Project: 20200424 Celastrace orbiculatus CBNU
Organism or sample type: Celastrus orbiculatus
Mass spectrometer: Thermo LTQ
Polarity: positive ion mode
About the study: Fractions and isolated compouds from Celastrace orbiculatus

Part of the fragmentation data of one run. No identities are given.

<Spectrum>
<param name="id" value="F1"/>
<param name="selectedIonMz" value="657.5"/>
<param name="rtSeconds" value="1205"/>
<peak_mz>285.3 301.4 307.2 331.2 345.3 389.5 425.5 429.4 443.5 449.5 515.4 603.5 613.4 621.7 639.6</peak_mz>
<int>11 7 4 5 8 4 4 5 11 7 5 5 8 20 100</int>
</Spectrum>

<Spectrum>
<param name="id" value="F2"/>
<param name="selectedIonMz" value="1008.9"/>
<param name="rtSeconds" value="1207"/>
<peak_mz>425.5 429.4 431.4 443.4 449.4 515.4 531.4 595.6 603.5 615.4 621.6 639.6 657.5 727.6 923.7 941.7 959.7</peak_mz>
<int>4 6 7 9 39 8 6 6 6 5 42 77 100 53 66 81 12</int>
</Spectrum>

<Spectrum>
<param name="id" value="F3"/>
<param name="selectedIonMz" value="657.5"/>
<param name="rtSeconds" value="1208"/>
<peak_mz>307.4 329.3 389.5 393.4 443.4 449.5 465.5 469.4 513.5 595.7 613.6 621.6 639.6</peak_mz>
<int>5 4 4 5 9 4 4 4 11 10 6 11 100</int>
</Spectrum>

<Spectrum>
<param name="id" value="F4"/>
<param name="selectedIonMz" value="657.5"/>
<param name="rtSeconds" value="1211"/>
<peak_mz>221.1 253.2 271.3 293.3 305.3 317.3 331.4 341.4 425.5 429.3 443.4 445.5 449.4 469.4 487.5 507.2 513.5 547.3 595.7 603.6 613.6 621.6 639.5</peak_mz>
<int>4 4 5 4 5 6 4 4 10 9 5 4 8 5 5 4 5 7 7 9 13 16 100</int>
</Spectrum>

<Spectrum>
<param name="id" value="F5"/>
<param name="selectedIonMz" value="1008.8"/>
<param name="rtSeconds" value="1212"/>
<peak_mz>331.4 387.4 425.5 429.5 431.4 443.4 449.4 451.5 515.5 531.4 595.6 603.6 621.6 639.5 657.6 727.6 923.2 923.8 941.7 959.7</peak_mz>
<int>5 4 5 7 7 8 50 4 11 6 8 7 46 87 100 47 7 59 81 9</int>
</Spectrum>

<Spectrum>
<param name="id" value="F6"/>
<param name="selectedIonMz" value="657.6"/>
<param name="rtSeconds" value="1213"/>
<peak_mz>313.2 425.5 429.5 443.5 445.5 469.4 595.7 613.6 621.6 639.6</peak_mz>
<int>4 11 8 14 5 9 9 4 16 100</int>
</Spectrum>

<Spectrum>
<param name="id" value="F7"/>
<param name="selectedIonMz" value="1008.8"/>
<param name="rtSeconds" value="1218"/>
<peak_mz>413.3 425.4 429.5 431.4 443.4 449.4 451.4 497.5 513.5 515.4 531.5 595.6 603.6 621.6 639.6 657.6 727.6 905.7 923.7 941.2 941.8 959.8</peak_mz>
<int>4 5 6 6 7 47 4 6 5 7 6 6 7 43 94 100 51 4 72 9 82 7</int>
</Spectrum>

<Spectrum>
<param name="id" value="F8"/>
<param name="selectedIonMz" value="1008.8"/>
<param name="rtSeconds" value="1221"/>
<peak_mz>369.5 425.5 429.3 431.5 443.4 449.4 497.5 515.4 531.3 595.6 603.6 615.3 621.5 639.6 653.6 657.6 671.6 727.6 923.8 941.7 959.8</peak_mz>
<int>4 5 7 5 9 43 4 8 8 5 6 5 40 89 4 100 4 46 61 89 13</int>
</Spectrum>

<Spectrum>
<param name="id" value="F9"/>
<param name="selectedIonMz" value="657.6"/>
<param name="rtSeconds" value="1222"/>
<peak_mz>389.4 425.4 443.4 449.3 469.5 487.6 595.6 613.4 621.5 639.6</peak_mz>
<int>6 10 7 5 4 6 7 5 19 100</int>
</Spectrum>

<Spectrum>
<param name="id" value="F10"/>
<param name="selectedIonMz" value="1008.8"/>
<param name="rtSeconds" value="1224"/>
<peak_mz>425.4 429.4 431.4 443.4 449.3 513.4 515.5 531.5 577.6 595.6 603.6 621.5 639.6 657.6 727.7 923.7 941.8 959.8</peak_mz>
<int>6 5 6 6 48 4 7 7 4 5 6 42 89 100 49 70 94 10</int>
</Spectrum>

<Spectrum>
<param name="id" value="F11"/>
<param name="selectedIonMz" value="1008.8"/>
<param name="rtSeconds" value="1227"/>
<peak_mz>331.3 425.4 429.4 431.4 443.3 449.4 513.4 515.4 531.5 595.5 603.6 621.6 639.6 657.5 727.6 905.7 923.7 941.7 959.8</peak_mz>
<int>5 5 6 6 8 52 5 7 7 7 6 40 88 100 46 4 68 82 11</int>
</Spectrum>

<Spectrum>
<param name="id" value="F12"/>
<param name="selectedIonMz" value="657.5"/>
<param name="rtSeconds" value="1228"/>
<peak_mz>371.5 425.6 429.5 443.6 449.4 469.5 513.4 559.8 613.8 621.6 639.6</peak_mz>
<int>5 5 5 15 6 9 9 4 7 14 100</int>
</Spectrum>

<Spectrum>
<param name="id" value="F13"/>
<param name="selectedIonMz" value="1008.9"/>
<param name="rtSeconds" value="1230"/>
<peak_mz>425.4 429.4 431.3 443.4 449.4 515.4 531.4 595.6 603.6 621.6 639.5 657.5 727.7 923.8 941.8 959.8</peak_mz>
<int>4 5 6 5 38 9 6 7 5 37 94 100 47 67 85 10</int>
</Spectrum>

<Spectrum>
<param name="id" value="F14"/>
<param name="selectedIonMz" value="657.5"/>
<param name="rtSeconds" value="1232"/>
<peak_mz>291.2 303.4 389.4 425.4 429.5 443.4 449.4 473.5 477.5 489.5 513.6 531.7 561.6 565.5 613.6 621.6 639.5</peak_mz>
<int>9 7 6 12 6 9 9 8 5 6 11 8 5 9 8 8 100</int>
</Spectrum>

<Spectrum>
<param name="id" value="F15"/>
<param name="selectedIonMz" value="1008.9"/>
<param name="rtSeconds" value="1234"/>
<peak_mz>331.3 429.5 431.4 443.3 449.3 497.6 513.4 515.4 531.4 595.6 603.6 621.5 639.5 657.6 727.6 923.7 941.7 959.7</peak_mz>
<int>6 7 6 8 45 4 5 9 8 7 8 44 80 100 54 67 91 12</int>
</Spectrum>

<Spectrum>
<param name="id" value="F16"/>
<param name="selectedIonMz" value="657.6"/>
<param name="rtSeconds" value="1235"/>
<peak_mz>307.3 331.4 417.5 425.4 429.5 443.4 449.4 469.5 513.3 533.5 565.7 577.7 595.6 603.7 613.6 621.5 639.6</peak_mz>
<int>6 5 5 13 12 7 5 5 5 11 6 5 7 5 7 29 100</int>
</Spectrum>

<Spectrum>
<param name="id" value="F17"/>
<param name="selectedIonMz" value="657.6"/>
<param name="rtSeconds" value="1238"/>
<peak_mz>389.2 429.4 443.5 449.3 451.4 469.4 513.4 565.7 577.6 583.9 613.7 621.6 639.6</peak_mz>
<int>4 6 8 13 4 4 10 5 8 4 8 22 100</int>
</Spectrum>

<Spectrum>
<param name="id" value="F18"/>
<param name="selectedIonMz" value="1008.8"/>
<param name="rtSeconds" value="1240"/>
<peak_mz>389.4 405.4 425.5 429.3 431.4 443.4 449.4 497.4 515.5 531.4 595.6 603.5 621.6 639.5 657.6 727.7 905.8 923.7 941.7 959.7</peak_mz>
<int>4 4 4 7 7 6 47 6 9 6 7 6 42 78 100 49 4 60 90 11</int>
</Spectrum>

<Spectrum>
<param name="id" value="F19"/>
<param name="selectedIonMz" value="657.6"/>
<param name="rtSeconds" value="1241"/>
<peak_mz>425.5 429.5 443.4 449.4 515.5 603.4 613.7 621.6 639.5</peak_mz>
<int>6 7 11 8 5 4 6 13 100</int>
</Spectrum>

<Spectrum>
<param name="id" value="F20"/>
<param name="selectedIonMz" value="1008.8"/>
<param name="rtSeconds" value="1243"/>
<peak_mz>331.3 413.5 425.4 429.4 431.4 443.4 449.4 497.4 515.4 531.3 595.6 603.6 621.5 639.6 657.5 727.6 923.8 941.8 959.8</peak_mz>
<int>5 4 6 6 6 7 50 6 7 7 6 5 38 81 100 46 66 82 10</int>
</Spectrum>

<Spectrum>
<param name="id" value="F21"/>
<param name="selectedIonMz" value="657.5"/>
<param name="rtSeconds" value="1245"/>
<peak_mz>425.5 429.6 443.2 449.3 469.4 515.5 531.4 565.5 603.5 621.6 639.7</peak_mz>
<int>17 13 7 11 7 6 4 5 6 21 100</int>
</Spectrum>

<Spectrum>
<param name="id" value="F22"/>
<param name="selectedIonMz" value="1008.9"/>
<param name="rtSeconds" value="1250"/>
<peak_mz>429.4 431.4 443.4 449.3 497.5 513.5 515.5 531.5 595.7 603.6 615.4 621.5 639.5 657.6 727.7 923.8 941.8 959.8</peak_mz>
<int>7 7 8 47 4 4 9 6 6 6 4 46 86 100 40 71 88 11</int>
</Spectrum>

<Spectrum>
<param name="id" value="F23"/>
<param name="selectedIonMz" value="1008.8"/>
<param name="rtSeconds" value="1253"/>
<peak_mz>331.3 425.5 429.3 431.4 443.4 449.3 515.6 531.4 603.6 621.6 639.5 657.6 727.7 905.8 923.8 941.7 959.7</peak_mz>
<int>5 5 8 4 9 40 5 8 10 36 80 100 50 5 62 79 10</int>
</Spectrum>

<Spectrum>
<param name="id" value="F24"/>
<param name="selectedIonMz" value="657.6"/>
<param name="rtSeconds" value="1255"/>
<peak_mz>201.0 209.1 319.3 331.4 389.5 391.5 425.6 431.3 449.4 479.3 513.5 595.5 613.6 621.7 639.0 639.7</peak_mz>
<int>6 8 8 5 5 4 13 4 9 5 6 10 7 32 5 100</int>
</Spectrum>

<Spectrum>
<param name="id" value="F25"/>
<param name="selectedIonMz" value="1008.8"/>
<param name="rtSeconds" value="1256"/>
<peak_mz>425.4 429.4 431.4 443.5 449.4 451.4 515.4 531.5 595.6 603.6 621.5 639.5 657.6 671.6 727.6 923.7 941.7 959.8</peak_mz>
<int>4 8 5 6 49 4 8 8 5 6 45 91 100 5 54 61 83 9</int>
</Spectrum>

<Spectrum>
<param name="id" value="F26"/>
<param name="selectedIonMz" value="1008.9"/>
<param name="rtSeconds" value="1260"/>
<peak_mz>331.4 425.4 429.4 431.4 443.4 449.4 497.4 513.4 515.4 531.3 595.5 603.6 621.6 639.6 657.0 657.6 671.6 727.6 745.7 923.8 941.7 959.8</peak_mz>
<int>5 5 8 9 9 52 6 5 9 5 5 8 50 95 6 100 5 49 4 79 94 14</int>
</Spectrum>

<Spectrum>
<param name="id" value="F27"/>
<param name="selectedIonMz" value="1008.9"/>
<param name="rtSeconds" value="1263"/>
<peak_mz>331.3 425.4 429.5 431.5 443.5 449.4 451.4 513.6 515.4 531.3 595.6 603.6 621.5 639.5 657.5 671.6 727.6 923.8 941.6 959.7</peak_mz>
<int>6 4 7 6 7 51 4 6 10 7 5 7 53 99 100 4 47 79 91 7</int>
</Spectrum>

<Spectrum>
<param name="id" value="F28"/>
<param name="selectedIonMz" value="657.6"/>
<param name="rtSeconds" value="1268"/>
<peak_mz>277.3 429.6 443.4 449.2 451.5 487.7 513.4 595.6 603.5 613.6 621.4 639.6</peak_mz>
<int>5 9 5 9 9 6 5 6 4 18 16 100</int>
</Spectrum>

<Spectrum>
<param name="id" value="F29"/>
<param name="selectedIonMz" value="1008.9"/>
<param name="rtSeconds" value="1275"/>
<peak_mz>413.4 425.4 429.4 431.4 443.4 449.4 469.5 515.3 531.4 577.6 595.6 603.6 621.6 639.6 657.6 727.7 923.8 941.7 959.7</peak_mz>
<int>4 4 8 5 9 47 5 9 7 6 4 7 40 86 100 49 66 91 10</int>
</Spectrum>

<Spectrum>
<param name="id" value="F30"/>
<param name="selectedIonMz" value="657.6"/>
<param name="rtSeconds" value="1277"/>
<peak_mz>275.3 429.4 443.5 449.2 469.6 513.5 531.3 533.6 595.6 613.7 621.5 639.5</peak_mz>
<int>4 7 17 9 4 6 6 4 8 14 19 100</int>
</Spectrum>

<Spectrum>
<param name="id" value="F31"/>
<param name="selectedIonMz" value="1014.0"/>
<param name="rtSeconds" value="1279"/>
<peak_mz>729.6 963.9 969.9 971.0 995.9 996.9</peak_mz>
<int>5 5 13 10 100 41</int>
</Spectrum>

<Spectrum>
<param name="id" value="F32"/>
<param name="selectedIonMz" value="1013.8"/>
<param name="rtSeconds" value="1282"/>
<peak_mz>729.5 969.9 971.0 995.9 997.0</peak_mz>
<int>6 20 8 100 34</int>
</Spectrum>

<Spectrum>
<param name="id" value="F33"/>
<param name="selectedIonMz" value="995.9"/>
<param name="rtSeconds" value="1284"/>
<peak_mz>585.6 603.6 629.6 667.6 679.7 711.6 712.7 729.6 749.8 946.0 951.9 953.0 964.0</peak_mz>
<int>12 5 26 17 4 100 16 16 5 5 66 15 13</int>
</Spectrum>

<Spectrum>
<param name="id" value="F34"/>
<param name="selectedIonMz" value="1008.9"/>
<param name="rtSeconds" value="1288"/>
<peak_mz>331.3 405.3 413.4 429.4 431.4 443.4 449.3 515.4 531.4 595.7 603.6 621.5 639.6 657.5 671.7 727.7 905.7 923.7 941.7 959.8</peak_mz>
<int>4 4 4 5 6 10 39 7 6 5 7 43 90 100 4 52 5 64 83 9</int>
</Spectrum>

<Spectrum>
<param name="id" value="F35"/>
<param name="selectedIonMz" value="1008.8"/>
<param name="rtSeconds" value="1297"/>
<peak_mz>331.3 389.3 425.5 429.5 431.3 443.5 449.4 451.5 497.3 515.6 531.3 533.5 595.6 603.6 613.6 621.6 639.5 657.6 727.7 905.6 923.8 941.7 959.6</peak_mz>
<int>6 4 5 7 8 7 44 4 6 7 9 4 8 8 4 48 77 91 47 5 71 100 8</int>
</Spectrum>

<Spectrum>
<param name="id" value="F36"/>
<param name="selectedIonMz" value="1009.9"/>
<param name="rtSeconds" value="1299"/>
<peak_mz>331.3 429.5 432.4 449.4 450.4 514.5 516.3 604.6 621.6 622.6 639.6 640.6 657.6 658.6 727.7 728.7 924.8 942.8 960.7</peak_mz>
<int>5 5 6 33 26 6 6 7 19 28 33 71 40 64 18 46 71 100 9</int>
</Spectrum>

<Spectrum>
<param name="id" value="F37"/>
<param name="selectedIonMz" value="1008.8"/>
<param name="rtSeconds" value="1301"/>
<peak_mz>331.3 413.5 425.5 429.5 431.4 443.5 449.3 513.4 515.4 531.3 595.5 603.7 621.6 639.6 657.6 727.7 745.7 905.7 923.7 941.2 941.8 959.8</peak_mz>
<int>5 5 5 8 8 7 53 5 7 7 6 7 42 86 100 52 4 5 75 8 86 5</int>
</Spectrum>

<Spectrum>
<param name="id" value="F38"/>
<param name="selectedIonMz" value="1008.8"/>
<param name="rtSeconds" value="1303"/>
<peak_mz>405.4 413.4 425.4 429.4 443.4 449.3 515.4 595.6 603.5 621.6 639.6 657.6 671.7 727.7 745.6 923.8 941.8 959.7</peak_mz>
<int>5 5 7 6 5 45 10 9 6 41 97 100 5 51 5 72 88 13</int>
</Spectrum>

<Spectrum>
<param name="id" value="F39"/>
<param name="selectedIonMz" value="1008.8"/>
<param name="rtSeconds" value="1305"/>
<peak_mz>331.3 411.5 413.5 425.5 429.4 431.4 443.4 449.4 497.6 513.3 515.5 531.3 577.5 595.7 603.5 621.6 639.6 657.5 671.6 689.6 727.7 923.7 941.7 959.8</peak_mz>
<int>6 4 7 9 6 6 7 60 5 5 10 5 4 8 8 46 83 100 5 4 64 76 96 14</int>
</Spectrum>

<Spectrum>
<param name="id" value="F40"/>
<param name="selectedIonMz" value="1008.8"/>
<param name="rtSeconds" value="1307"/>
<peak_mz>429.4 431.4 443.3 449.3 513.6 515.4 531.3 595.6 603.7 621.6 639.6 657.6 727.6 905.8 923.8 941.7 959.7</peak_mz>
<int>5 5 10 42 6 11 7 6 7 44 77 100 48 6 73 81 10</int>
</Spectrum>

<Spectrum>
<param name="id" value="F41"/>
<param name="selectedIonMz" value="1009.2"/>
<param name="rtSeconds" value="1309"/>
<peak_mz>405.4 413.4 425.4 429.6 431.5 443.5 449.4 515.4 531.5 533.5 595.6 603.6 621.5 639.5 640.7 657.6 658.6 727.7 923.8 941.7 942.8 959.8</peak_mz>
<int>4 4 5 6 5 4 56 7 7 4 5 7 44 84 12 100 4 43 77 92 10 7</int>
</Spectrum>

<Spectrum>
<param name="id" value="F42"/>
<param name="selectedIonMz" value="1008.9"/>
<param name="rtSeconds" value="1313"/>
<peak_mz>389.3 425.5 429.3 443.4 449.4 495.4 497.4 515.5 531.4 577.6 595.6 621.6 639.6 657.6 727.7 923.7 941.7 959.9</peak_mz>
<int>5 7 9 9 53 4 5 9 4 6 4 38 64 100 38 64 90 14</int>
</Spectrum>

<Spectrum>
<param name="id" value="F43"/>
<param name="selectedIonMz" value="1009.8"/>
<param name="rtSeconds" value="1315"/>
<peak_mz>396.5 431.0 449.4 450.4 470.5 532.3 534.3 604.6 621.7 622.6 639.6 640.7 657.7 658.7 727.7 728.6 924.0 924.7 942.7 960.8</peak_mz>
<int>5 6 23 21 4 7 5 9 19 26 40 52 57 68 17 36 11 71 100 12</int>
</Spectrum>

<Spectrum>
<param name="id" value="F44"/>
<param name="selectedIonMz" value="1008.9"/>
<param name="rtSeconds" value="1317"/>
<peak_mz>389.5 429.3 431.5 443.4 449.4 497.4 515.5 531.4 595.6 603.5 621.6 639.6 657.5 727.8 923.7 941.7</peak_mz>
<int>4 4 6 7 35 5 8 6 5 7 38 84 100 42 56 96</int>
</Spectrum>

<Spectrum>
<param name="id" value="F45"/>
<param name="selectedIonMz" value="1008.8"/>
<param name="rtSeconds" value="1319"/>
<peak_mz>331.3 429.3 443.4 449.4 451.3 471.5 497.7 513.5 515.4 531.5 533.5 565.6 577.7 603.6 613.7 621.6 639.5 657.6 727.6 923.7 941.8 959.8</peak_mz>
<int>8 5 4 29 4 4 5 8 5 6 4 4 7 6 4 38 88 100 45 64 75 10</int>
</Spectrum>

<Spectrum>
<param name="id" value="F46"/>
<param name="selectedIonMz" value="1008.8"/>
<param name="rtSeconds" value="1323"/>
<peak_mz>425.5 443.3 449.4 451.5 513.4 515.3 531.3 577.6 595.6 603.7 615.4 621.6 639.6 657.6 671.6 727.7 745.8 905.7 923.8 941.8 959.8</peak_mz>
<int>6 6 48 4 8 7 8 6 13 7 5 44 100 96 6 46 5 6 67 93 13</int>
</Spectrum>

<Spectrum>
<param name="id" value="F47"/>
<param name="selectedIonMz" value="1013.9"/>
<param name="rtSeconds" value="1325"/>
<peak_mz>729.6 963.8 969.9 970.9 995.9 996.9</peak_mz>
<int>4 5 18 8 100 45</int>
</Spectrum>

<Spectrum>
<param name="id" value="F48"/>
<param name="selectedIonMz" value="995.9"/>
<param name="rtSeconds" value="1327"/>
<peak_mz>585.6 603.6 629.6 667.7 668.7 711.6 712.7 729.6 749.7 946.0 951.9 953.0 963.8 964.9</peak_mz>
<int>12 6 32 19 6 100 20 15 4 6 55 12 15 6</int>
</Spectrum>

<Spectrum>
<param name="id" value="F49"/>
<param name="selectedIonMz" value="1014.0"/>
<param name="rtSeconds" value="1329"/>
<peak_mz>729.7 963.9 969.9 971.0 995.9 996.9</peak_mz>
<int>5 5 14 9 100 49</int>
</Spectrum>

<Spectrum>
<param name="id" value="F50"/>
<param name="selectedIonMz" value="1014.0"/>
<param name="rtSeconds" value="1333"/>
<peak_mz>729.6 963.9 969.9 971.0 995.9 996.9</peak_mz>
<int>5 5 15 10 100 45</int>
</Spectrum>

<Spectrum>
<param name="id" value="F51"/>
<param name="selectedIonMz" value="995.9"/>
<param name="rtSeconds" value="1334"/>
<peak_mz>585.6 629.6 630.7 667.6 711.6 712.6 729.7 945.8 951.9 953.0 963.9</peak_mz>
<int>10 22 4 17 100 15 13 6 58 18 14</int>
</Spectrum>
